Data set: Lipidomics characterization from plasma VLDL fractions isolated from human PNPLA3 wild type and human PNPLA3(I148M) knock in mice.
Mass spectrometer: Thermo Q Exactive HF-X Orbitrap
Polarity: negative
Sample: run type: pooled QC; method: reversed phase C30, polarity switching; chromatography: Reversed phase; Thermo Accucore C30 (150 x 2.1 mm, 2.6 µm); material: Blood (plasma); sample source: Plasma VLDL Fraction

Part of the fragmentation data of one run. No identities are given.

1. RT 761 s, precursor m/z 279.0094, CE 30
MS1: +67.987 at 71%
<pre>
(59.0301, 5)
(63.0764, 5)
(116.9829, 4)
(128.0092, 100)
(140.9081, 5)
(146.1624, 6)
(156.0430, 6)
(232.9248, 13)
</pre>

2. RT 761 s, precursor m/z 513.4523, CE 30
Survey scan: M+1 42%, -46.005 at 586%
<pre>
(69.0949, 16)
(76.9779, 17)
(93.0166, 39)
(209.1599, 16)
(359.8965, 20)
(513.4513, 100)
</pre>

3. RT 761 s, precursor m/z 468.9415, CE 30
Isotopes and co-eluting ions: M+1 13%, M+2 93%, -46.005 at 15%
<pre>
(57.9880, 10)
(59.0128, 18)
(71.0388, 10)
(73.8763, 10)
(139.1661, 11)
(153.0617, 10)
(174.0731, 10)
(210.8596, 100)
(210.8719, 23)
(289.3120, 12)
(291.6941, 11)
(388.3881, 11)
(424.4248, 11)
</pre>

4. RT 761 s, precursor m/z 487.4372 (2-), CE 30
<pre>
(69.4418, 9)
(71.9491, 6)
(126.1799, 6)
(129.0172, 8)
(134.5331, 7)
(143.0579, 7)
(174.3251, 7)
(200.7650, 8)
(210.4668, 100)
(302.6036, 28)
(316.6562, 7)
(326.2213, 7)
(367.7123, 7)
(388.2224, 7)
(444.9037, 8)
(462.2863, 9)
(462.7566, 9)
</pre>

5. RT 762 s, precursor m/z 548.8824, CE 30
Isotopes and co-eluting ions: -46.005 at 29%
<pre>
(57.9066, 81)
(136.0027, 75)
(164.0139, 92)
(356.3032, 100)
</pre>

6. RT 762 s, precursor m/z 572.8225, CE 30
<pre>
(61.9873, 100)
(64.0932, 76)
(73.9459, 77)
(83.0730, 85)
(154.8683, 89)
(332.3979, 86)
</pre>

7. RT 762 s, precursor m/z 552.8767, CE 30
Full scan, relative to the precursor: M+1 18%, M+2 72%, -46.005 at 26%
<pre>
(224.9705, 88)
(249.2570, 99)
(298.1385, 85)
(369.6761, 93)
(522.5345, 100)
(538.0067, 99)
</pre>

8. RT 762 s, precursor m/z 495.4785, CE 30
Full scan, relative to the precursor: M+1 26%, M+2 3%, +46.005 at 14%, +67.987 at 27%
<pre>
(59.0127, 96)
(172.9283, 12)
(205.8573, 10)
(222.0217, 9)
(268.7943, 10)
(344.8434, 12)
(451.4527, 47)
(465.4698, 47)
(465.8468, 10)
(495.4789, 100)
</pre>

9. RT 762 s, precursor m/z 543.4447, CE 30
<pre>
(67.0719, 79)
(162.0116, 100)
(165.8224, 83)
(211.0788, 90)
(368.9913, 94)
</pre>

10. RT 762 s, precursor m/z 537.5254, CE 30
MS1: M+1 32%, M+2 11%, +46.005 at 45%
<pre>
(59.0128, 33)
(91.0211, 11)
(210.7556, 100)
(507.5131, 12)
(537.5249, 19)
</pre>

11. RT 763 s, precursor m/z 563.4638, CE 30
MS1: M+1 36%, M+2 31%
<pre>
(56.0036, 64)
(88.8905, 71)
(104.1106, 70)
(137.1301, 100)
(514.5240, 84)
(543.5489, 80)
</pre>

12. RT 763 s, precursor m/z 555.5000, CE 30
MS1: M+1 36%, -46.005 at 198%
<pre>
(61.9874, 12)
(66.0652, 8)
(93.0166, 54)
(145.0912, 10)
(166.1957, 10)
(172.0712, 9)
(173.1985, 9)
(225.1525, 10)
(317.9945, 11)
(535.4922, 15)
(555.4977, 100)
</pre>

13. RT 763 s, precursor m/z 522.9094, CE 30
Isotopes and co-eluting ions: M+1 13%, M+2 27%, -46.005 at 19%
<pre>
(59.0128, 18)
(61.9872, 10)
(104.9834, 11)
(136.1653, 14)
(141.0779, 12)
(194.1568, 11)
(211.2342, 23)
(211.2465, 100)
(470.7136, 12)
</pre>

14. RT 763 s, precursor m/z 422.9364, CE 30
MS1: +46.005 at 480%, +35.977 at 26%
<pre>
(57.0118, 73)
(83.9336, 100)
(169.2197, 86)
(269.1254, 83)
(276.9416, 90)
(359.0490, 81)
</pre>

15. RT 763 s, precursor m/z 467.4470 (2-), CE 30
<pre>
(70.4878, 2)
(70.5150, 2)
(74.9868, 2)
(82.7836, 2)
(87.0439, 8)
(96.2138, 2)
(105.9924, 2)
(106.3872, 2)
(110.3365, 2)
(118.9745, 2)
(145.5467, 2)
(175.5514, 2)
(297.7688, 2)
(302.5999, 12)
(395.3885, 5)
(423.4207, 33)
(437.4352, 16)
(467.4467, 100)
(506.5211, 2)
(697.5979, 2)
(700.1184, 5)
(756.0301, 2)
</pre>

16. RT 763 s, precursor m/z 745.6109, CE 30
<pre>
(55.0503, 4)
(61.9872, 6)
(66.0271, 4)
(162.0359, 5)
(199.0680, 4)
(210.8512, 10)
(210.8618, 56)
(255.2330, 42)
(256.2365, 36)
(281.2486, 100)
(282.2521, 89)
(287.6885, 4)
(350.8010, 4)
(371.4199, 4)
</pre>

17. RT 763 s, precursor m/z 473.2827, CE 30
<pre>
(52.0507, 3)
(83.0404, 3)
(333.1395, 3)
(380.9446, 4)
(429.1493, 3)
(473.2825, 100)
</pre>

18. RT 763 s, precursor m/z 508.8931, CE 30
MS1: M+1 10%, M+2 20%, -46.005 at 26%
<pre>
(56.9190, 15)
(59.0127, 100)
(114.9091, 17)
(125.8449, 16)
(232.8086, 17)
(242.0154, 18)
(339.7137, 18)
(443.1106, 16)
(479.4836, 41)
</pre>

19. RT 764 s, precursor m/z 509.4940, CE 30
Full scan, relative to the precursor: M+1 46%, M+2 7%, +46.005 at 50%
<pre>
(51.9219, 10)
(59.0127, 100)
(117.9412, 10)
(162.0349, 14)
(315.2786, 10)
(479.4826, 25)
(509.4939, 77)
</pre>

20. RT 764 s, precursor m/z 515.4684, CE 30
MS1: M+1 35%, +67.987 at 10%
<pre>
(51.6385, 9)
(71.4054, 9)
(71.5036, 10)
(110.8003, 10)
(135.3057, 10)
(210.9825, 100)
(210.9951, 27)
(262.5785, 11)
(302.5944, 27)
(443.9122, 10)
</pre>

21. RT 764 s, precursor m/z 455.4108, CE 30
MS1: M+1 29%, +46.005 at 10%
<pre>
(59.0128, 12)
(83.9239, 8)
(85.0285, 9)
(110.0805, 7)
(118.9057, 8)
(155.1691, 7)
(211.1331, 23)
(211.1458, 69)
(274.8634, 8)
(350.7616, 8)
(365.3788, 9)
(399.6797, 8)
(425.4270, 8)
(455.4106, 100)
</pre>

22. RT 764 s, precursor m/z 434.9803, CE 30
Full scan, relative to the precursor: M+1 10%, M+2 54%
<pre>
(103.9528, 86)
(182.1254, 100)
(191.9200, 93)
(207.1308, 95)
(275.3422, 92)
</pre>

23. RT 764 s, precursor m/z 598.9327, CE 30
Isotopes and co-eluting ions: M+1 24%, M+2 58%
<pre>
(118.9610, 84)
(172.2118, 87)
(531.3453, 81)
(549.9152, 100)
</pre>

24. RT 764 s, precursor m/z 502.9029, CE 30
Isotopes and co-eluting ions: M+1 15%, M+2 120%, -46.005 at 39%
<pre>
(50.9801, 83)
(67.9998, 91)
(420.4958, 94)
(423.1198, 98)
(466.0836, 100)
</pre>

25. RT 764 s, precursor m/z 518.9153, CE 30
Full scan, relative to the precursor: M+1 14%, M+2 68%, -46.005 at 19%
<pre>
(63.9529, 86)
(79.0565, 97)
(84.9375, 84)
(126.0664, 90)
(130.0627, 91)
(225.8492, 100)
(511.9704, 96)
</pre>

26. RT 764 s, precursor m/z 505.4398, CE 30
<pre>
(81.0422, 85)
(111.8785, 96)
(193.8996, 90)
(254.0351, 84)
(333.9684, 100)
(335.8597, 100)
(503.5421, 92)
</pre>

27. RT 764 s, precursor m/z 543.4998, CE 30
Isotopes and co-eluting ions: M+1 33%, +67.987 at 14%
<pre>
(55.9223, 89)
(61.0549, 96)
(113.0142, 90)
(123.0901, 90)
(162.8939, 97)
(199.1342, 90)
(211.9013, 85)
(271.7856, 87)
(474.5133, 100)
</pre>

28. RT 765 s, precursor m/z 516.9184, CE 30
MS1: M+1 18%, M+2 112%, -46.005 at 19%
<pre>
(108.9845, 77)
(109.8744, 73)
(111.0735, 82)
(198.0511, 74)
(339.9829, 83)
(359.8565, 81)
(371.1954, 100)
(443.0515, 87)
</pre>

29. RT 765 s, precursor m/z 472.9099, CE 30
<pre>
(264.2514, 100)
(439.2950, 77)
(439.7535, 92)
(440.1957, 80)
</pre>

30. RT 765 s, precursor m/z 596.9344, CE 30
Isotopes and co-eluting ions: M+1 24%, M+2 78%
<pre>
(166.1935, 100)
(179.9992, 76)
(203.0731, 79)
(210.2525, 85)
(244.8155, 93)
(332.2173, 89)
(338.9692, 88)
(378.4101, 83)
(381.7592, 98)
(509.8572, 95)
(524.4105, 98)
</pre>

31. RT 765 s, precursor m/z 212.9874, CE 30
<pre>
(68.9946, 4)
(112.9846, 12)
(118.9231, 32)
(128.0092, 100)
(136.9305, 3)
(153.1642, 4)
(166.9932, 5)
(167.1981, 4)
(168.9886, 38)
(174.1055, 3)
(181.7980, 4)
(210.7598, 4)
(210.7913, 4)
</pre>

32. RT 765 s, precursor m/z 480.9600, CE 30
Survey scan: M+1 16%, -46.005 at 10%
<pre>
(59.0127, 100)
(88.9876, 8)
(186.1750, 6)
(210.8323, 50)
(210.8451, 22)
(267.8204, 7)
(373.4214, 6)
(409.3106, 9)
(451.4518, 35)
(478.1703, 6)
</pre>

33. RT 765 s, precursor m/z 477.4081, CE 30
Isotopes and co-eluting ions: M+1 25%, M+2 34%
<pre>
(63.0853, 74)
(76.9655, 81)
(147.9865, 77)
(162.0398, 81)
(162.0479, 82)
(210.8419, 95)
(223.9649, 81)
(248.0190, 88)
(298.0753, 81)
(345.3795, 88)
(474.3502, 100)
</pre>

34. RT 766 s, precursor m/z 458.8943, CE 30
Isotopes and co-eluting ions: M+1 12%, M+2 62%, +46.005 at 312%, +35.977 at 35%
<pre>
(51.9374, 75)
(98.0324, 82)
(141.1016, 74)
(146.0849, 70)
(162.0729, 100)
(225.9520, 71)
</pre>

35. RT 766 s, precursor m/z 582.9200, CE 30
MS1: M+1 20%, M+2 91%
<pre>
(63.0581, 29)
(79.0233, 38)
(91.0209, 45)
(100.9327, 42)
(126.0574, 35)
(130.8542, 34)
(130.9812, 34)
(155.9845, 33)
(210.2605, 100)
(269.2658, 33)
(336.3409, 32)
(353.1443, 33)
</pre>

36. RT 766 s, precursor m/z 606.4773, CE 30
<pre>
(61.9873, 100)
(80.0768, 38)
(83.8812, 38)
(101.8975, 40)
(148.9665, 36)
(174.0449, 38)
(224.8006, 42)
(279.0727, 39)
(416.9436, 44)
(430.0115, 45)
</pre>

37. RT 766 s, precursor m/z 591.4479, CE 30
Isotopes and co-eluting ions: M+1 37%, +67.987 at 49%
<pre>
(162.0559, 91)
(210.2457, 97)
(214.8022, 100)
(264.8743, 97)
(281.1384, 85)
</pre>

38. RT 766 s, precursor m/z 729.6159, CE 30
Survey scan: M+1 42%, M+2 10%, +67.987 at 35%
<pre>
(57.5485, 23)
(62.2022, 28)
(102.0053, 27)
(102.1474, 28)
(108.6036, 33)
(130.6544, 27)
(213.5093, 77)
(213.5217, 100)
(213.5294, 31)
(251.2947, 27)
(302.6047, 58)
(336.5919, 25)
(400.2827, 29)
</pre>

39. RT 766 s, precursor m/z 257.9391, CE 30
<pre>
(53.3099, 2)
(53.4077, 2)
(81.3210, 2)
(82.6388, 2)
(90.4813, 2)
(92.3372, 2)
(95.0074, 2)
(104.3718, 2)
(108.7133, 2)
(120.5879, 2)
(128.0091, 7)
(139.2431, 2)
(211.3269, 2)
(211.3357, 6)
(211.3479, 15)
(257.9389, 100)
</pre>

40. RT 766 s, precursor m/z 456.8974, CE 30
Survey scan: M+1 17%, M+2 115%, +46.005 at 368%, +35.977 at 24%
<pre>
(93.0166, 38)
(214.2278, 100)
(314.1178, 22)
(329.8502, 25)
(363.2371, 22)
</pre>

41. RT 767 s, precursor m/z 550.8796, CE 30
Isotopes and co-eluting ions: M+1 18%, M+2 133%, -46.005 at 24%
<pre>
(59.0128, 100)
(72.0626, 88)
(102.0395, 88)
(115.9195, 91)
(135.1640, 89)
(162.0882, 94)
(182.1809, 85)
(216.1193, 80)
(247.9288, 89)
(441.0081, 89)
(455.5119, 97)
</pre>

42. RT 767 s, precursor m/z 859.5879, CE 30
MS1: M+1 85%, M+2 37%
<pre>
(60.0550, 7)
(100.9325, 65)
(115.9198, 100)
(158.9747, 78)
(248.1991, 7)
(299.1245, 7)
(397.0972, 7)
(402.0623, 7)
(659.6000, 8)
(705.9760, 7)
(708.7382, 8)
(744.8487, 7)
(814.8295, 8)
(828.3117, 7)
</pre>

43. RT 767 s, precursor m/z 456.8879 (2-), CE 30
<pre>
(74.6472, 22)
(76.2000, 26)
(77.0126, 24)
(85.5586, 23)
(97.0148, 28)
(125.7548, 26)
(137.0700, 24)
(140.8697, 22)
(143.2475, 30)
(153.2988, 23)
(167.3505, 24)
(169.0544, 22)
(170.3852, 26)
(186.3854, 29)
(214.5553, 100)
(214.5675, 57)
(403.3960, 29)
(661.5515, 30)
(821.3304, 27)
(861.9770, 28)
</pre>

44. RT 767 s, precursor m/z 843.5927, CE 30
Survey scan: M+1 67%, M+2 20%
<pre>
(96.8696, 6)
(100.9326, 63)
(102.0152, 8)
(115.9197, 100)
(153.9455, 6)
(158.9748, 70)
(289.0345, 7)
(685.3434, 10)
</pre>

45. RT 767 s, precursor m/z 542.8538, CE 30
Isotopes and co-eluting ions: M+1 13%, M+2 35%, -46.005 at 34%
<pre>
(137.0909, 86)
(243.9845, 92)
(297.0965, 89)
(369.3944, 100)
</pre>

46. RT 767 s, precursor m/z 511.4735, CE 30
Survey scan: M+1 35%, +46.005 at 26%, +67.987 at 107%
<pre>
(59.0128, 23)
(286.7353, 23)
(298.3097, 22)
(363.4470, 24)
(435.9773, 20)
(495.4223, 25)
(511.4750, 100)
</pre>

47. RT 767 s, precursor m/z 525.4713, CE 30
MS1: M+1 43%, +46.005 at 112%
<pre>
(74.9908, 16)
(91.0210, 37)
(161.0656, 20)
(277.1892, 20)
(506.0760, 21)
(509.4381, 100)
</pre>

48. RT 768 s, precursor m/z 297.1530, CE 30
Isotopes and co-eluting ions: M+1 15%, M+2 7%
<pre>
(149.0088, 2)
(162.1340, 2)
(210.2368, 21)
(232.9243, 3)
(281.0150, 2)
(297.1529, 100)
</pre>

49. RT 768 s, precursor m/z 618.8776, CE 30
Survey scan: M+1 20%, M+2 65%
<pre>
(51.9294, 50)
(62.8966, 59)
(100.9326, 100)
(258.9230, 58)
(266.1929, 67)
(268.1089, 58)
(318.3574, 65)
(369.9184, 63)
(493.0144, 67)
(525.9435, 61)
</pre>

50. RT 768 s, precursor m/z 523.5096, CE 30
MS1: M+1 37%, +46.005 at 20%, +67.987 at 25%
<pre>
(55.0795, 14)
(59.0127, 67)
(59.9296, 13)
(61.9872, 28)
(68.8879, 14)
(166.2127, 13)
(214.8646, 51)
(465.2415, 14)
(479.4825, 20)
(493.4987, 33)
(523.5091, 100)
</pre>

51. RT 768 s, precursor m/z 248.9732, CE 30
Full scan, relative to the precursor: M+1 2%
<pre>
(112.9845, 1)
(212.1271, 1)
(248.9731, 100)
</pre>

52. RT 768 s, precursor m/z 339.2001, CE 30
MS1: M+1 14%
<pre>
(69.9800, 3)
(71.0607, 3)
(134.9126, 3)
(210.2371, 31)
(210.2499, 24)
(210.2578, 7)
(299.8144, 4)
(339.1996, 100)
</pre>

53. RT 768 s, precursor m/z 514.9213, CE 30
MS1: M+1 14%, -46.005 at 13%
<pre>
(79.8914, 88)
(123.0784, 89)
(266.3163, 97)
(480.7337, 100)
</pre>

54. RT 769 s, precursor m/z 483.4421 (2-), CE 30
<pre>
(78.9572, 4)
(87.6061, 4)
(89.0011, 4)
(93.9588, 4)
(103.9126, 4)
(123.5515, 4)
(210.7715, 32)
(210.7841, 17)
(210.7917, 7)
(257.4795, 4)
(257.8636, 4)
(302.5859, 6)
(302.6056, 12)
(324.3144, 4)
(371.6243, 5)
(467.3913, 7)
(483.4417, 100)
(588.9814, 4)
(608.0660, 4)
(647.5167, 4)
(714.8741, 4)
(782.3928, 4)
</pre>

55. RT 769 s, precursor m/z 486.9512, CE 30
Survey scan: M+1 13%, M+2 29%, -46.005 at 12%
<pre>
(51.9459, 72)
(55.9259, 78)
(188.1517, 79)
(315.7753, 84)
(341.3604, 94)
(357.3974, 85)
(401.6691, 81)
(475.3600, 100)
</pre>

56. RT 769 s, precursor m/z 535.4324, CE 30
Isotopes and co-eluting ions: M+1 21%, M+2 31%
<pre>
(61.9873, 100)
(73.9050, 68)
(128.0588, 80)
(214.0172, 65)
</pre>

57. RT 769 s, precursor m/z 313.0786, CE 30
<pre>
(54.9218, 4)
(59.0127, 5)
(70.0622, 4)
(74.9896, 8)
(91.0210, 100)
(110.9733, 4)
(195.9035, 5)
(234.2096, 4)
(236.0560, 5)
(282.2756, 4)
(298.7386, 4)
</pre>

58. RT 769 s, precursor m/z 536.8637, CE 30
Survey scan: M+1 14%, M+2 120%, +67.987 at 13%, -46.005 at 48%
<pre>
(134.0894, 95)
(326.2492, 87)
(385.2876, 100)
(463.2539, 90)
</pre>

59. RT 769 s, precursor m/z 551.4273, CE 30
<pre>
(59.0126, 100)
(64.9302, 89)
(104.1204, 94)
(151.1114, 87)
(177.9759, 89)
(335.2730, 99)
</pre>

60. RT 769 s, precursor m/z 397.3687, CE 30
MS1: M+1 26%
<pre>
(59.0127, 52)
(78.0293, 6)
(97.9398, 6)
(116.1242, 7)
(210.1992, 17)
(210.2098, 100)
(351.3616, 10)
(397.3683, 62)
</pre>

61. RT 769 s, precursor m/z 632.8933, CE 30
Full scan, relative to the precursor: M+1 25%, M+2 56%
<pre>
(61.9872, 12)
(96.0937, 11)
(99.9652, 10)
(100.9325, 20)
(111.8975, 12)
(115.9196, 30)
(125.9223, 11)
(154.1281, 11)
(158.9747, 17)
(182.9834, 11)
(202.0479, 11)
(205.1822, 10)
(210.2022, 34)
(210.2107, 86)
(210.2236, 100)
(220.8175, 13)
(224.8780, 12)
(256.8002, 11)
(276.0588, 11)
(308.8365, 11)
(402.0454, 11)
(602.6210, 13)
</pre>

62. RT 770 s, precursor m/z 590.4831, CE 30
<pre>
(51.2826, 22)
(51.7012, 28)
(78.0990, 21)
(123.3580, 23)
(196.6822, 26)
(210.3003, 35)
(214.5548, 49)
(214.5657, 100)
(214.5814, 25)
(302.5989, 41)
(338.9315, 25)
</pre>

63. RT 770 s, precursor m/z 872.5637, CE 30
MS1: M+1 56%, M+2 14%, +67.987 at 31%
<pre>
(62.0017, 4)
(112.9846, 100)
(162.0767, 5)
(333.7131, 4)
(350.0143, 4)
(416.5020, 4)
(599.6091, 4)
(665.1080, 4)
(699.4805, 5)
(747.6993, 4)
</pre>
